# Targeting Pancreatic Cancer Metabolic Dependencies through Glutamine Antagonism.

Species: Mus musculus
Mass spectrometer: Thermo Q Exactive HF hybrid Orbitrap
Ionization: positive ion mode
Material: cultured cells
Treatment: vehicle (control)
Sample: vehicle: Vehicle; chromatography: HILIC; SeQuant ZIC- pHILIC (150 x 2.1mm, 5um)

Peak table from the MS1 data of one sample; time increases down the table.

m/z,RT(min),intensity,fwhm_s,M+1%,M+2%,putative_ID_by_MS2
233.9147,0.22,4.0e5,15,-,-,
235.9126,0.22,3.8e5,15,-,-,
151.0965,0.22,3.0e5,11,-,-,
123.0554,0.25,7.4e5,16,2,-,
114.0916,0.27,1.1e6,89,3,-,
163.1328,0.32,3.2e5,23,-,-,
213.0981,0.34,9.7e5,8,-,-,
213.0981,0.47,1.2e6,8,-,-,
213.0980,0.58,1.3e6,9,-,-,
213.0980,0.85,1.5e6,19,-,-,
168.0687,1.16,1.0e6,116,-,-,
213.0980,1.18,1.5e6,16,-,-,
213.0980,1.52,1.6e6,19,-,-,
213.0979,1.63,1.6e6,9,-,-,
234.0768,1.72,5.3e6,112,6,3,
213.0980,1.84,1.6e6,12,-,-,
250.0506,1.95,1.2e6,112,-,-,
445.1637,1.95,6.3e5,110,-,-,
213.0980,2.14,3.0e6,13,7,-,
214.0905,2.14,1.8e6,66,-,-,
383.2165,2.19,2.6e5,134,-,-,
339.2887,2.21,2.6e6,10,18,-,C21H39O3+
790.5571,2.21,1.1e6,14,46,14,
603.5332,2.21,1.0e6,13,40,-,
627.5330,2.21,7.0e5,13,43,-,
629.5490,2.21,5.9e5,14,57,-,
311.2573,2.21,3.7e5,15,18,-,
577.5175,2.21,3.6e5,12,41,-,
313.2729,2.21,2.5e5,34,23,-,
762.5265,2.24,5.2e5,17,40,-,
788.5423,2.24,5.0e5,17,44,-,
904.5881,2.24,2.7e5,15,55,-,
601.5179,2.24,2.6e5,15,52,-,
625.5169,2.24,2.6e5,13,49,-,
880.5887,2.24,2.5e5,17,65,16,
760.5834,2.28,2.4e7,38,44,-,PC 34:1; C42H82NO8P [M+H]+
746.6043,2.28,1.6e7,32,41,8,
787.6025,2.28,1.1e7,38,47,17,
772.6197,2.28,7.2e6,33,42,25,PC O-36:2; C44H86NO7P [M+H]+
718.5729,2.28,5.1e6,35,-,-,PC O-32:1; C40H80NO7P [M+H]+
744.5886,2.28,4.7e6,36,37,-,
703.5731,2.28,2.3e6,30,37,7,
814.6298,2.28,1.9e6,38,-,-,PC 38:2; C46H88NO8P [M+H]+
734.5649,2.28,1.5e6,28,42,11,
720.5877,2.28,1.4e6,28,42,12,
707.5397,2.28,7.2e5,32,-,-,
813.6816,2.28,6.6e5,33,-,-,
771.6069,2.28,6.6e5,36,-,-,
796.6187,2.28,5.0e5,39,46,-,
774.5976,2.28,4.2e5,35,51,14,
732.5865,2.28,3.8e5,37,42,27,
717.5605,2.28,3.3e5,35,-,-,
763.5928,2.28,3.3e5,32,-,-,
811.6656,2.28,2.6e5,38,41,-,
121.9082,2.28,2.4e5,10,-,-,
812.6141,2.31,8.4e5,42,-,-,
504.3223,2.31,5.9e5,14,31,-,
369.3506,2.31,3.7e5,33,30,-,
798.6346,2.31,2.7e5,37,55,-,
86.0969,2.31,2.7e5,81,-,-,
184.0731,2.35,4.0e6,47,4,-,C5H15NO4P+
279.1586,2.35,5.8e5,15,19,-,
124.9998,2.35,3.8e5,32,-,-,
121.9291,2.35,2.8e5,14,-,-,
795.6065,2.35,2.7e5,46,-,-,
654.3298,2.35,2.5e5,12,26,-,
786.5992,2.38,2.2e7,49,-,-,PC 36:2; C44H84NO8P [M+H]+
758.5683,2.38,1.6e7,36,41,-,
732.5524,2.38,1.3e7,36,38,-,
391.2836,2.38,1.2e7,16,22,-,
730.5365,2.38,2.9e6,32,42,-,
704.5208,2.38,2.2e6,32,42,-,PC 30:1; C38H74NO8P [M+H]+
784.5832,2.38,2.0e6,37,46,-,
762.5896,2.38,2.0e6,38,-,-,
706.5366,2.38,1.9e6,32,-,-,PC 30:0; C38H76NO8P [M+H]+
719.5759,2.38,1.9e6,36,-,-,
770.6037,2.38,1.3e6,43,-,-,
756.5519,2.38,9.0e5,32,40,-,
815.6330,2.38,8.5e5,38,29,12,
808.5825,2.38,8.2e5,35,48,-,
782.5674,2.38,7.9e5,36,45,-,
716.5566,2.38,7.2e5,36,-,-,
472.1119,2.38,7.1e5,21,19,60,
810.5985,2.38,6.8e5,45,52,-,
768.5877,2.38,6.7e5,34,45,-,
772.5834,2.38,6.1e5,51,56,-,
692.5571,2.38,6.0e5,38,46,12,
678.5049,2.38,4.9e5,34,37,10,
744.5529,2.38,4.7e5,47,-,-,
742.5723,2.38,4.2e5,37,46,-,
690.5413,2.38,4.1e5,32,45,-,
701.5568,2.38,3.8e5,32,46,-,
308.0430,2.38,3.4e5,21,-,-,
800.6499,2.38,3.4e5,38,-,-,
747.5711,2.38,3.3e5,37,-,-,
663.4516,2.38,3.1e5,28,51,-,
121.9067,2.38,3.0e5,12,-,-,
832.5825,2.38,2.9e5,32,-,-,
78.0454,2.38,2.9e5,12,-,-,
121.9504,2.38,2.8e5,19,-,-,
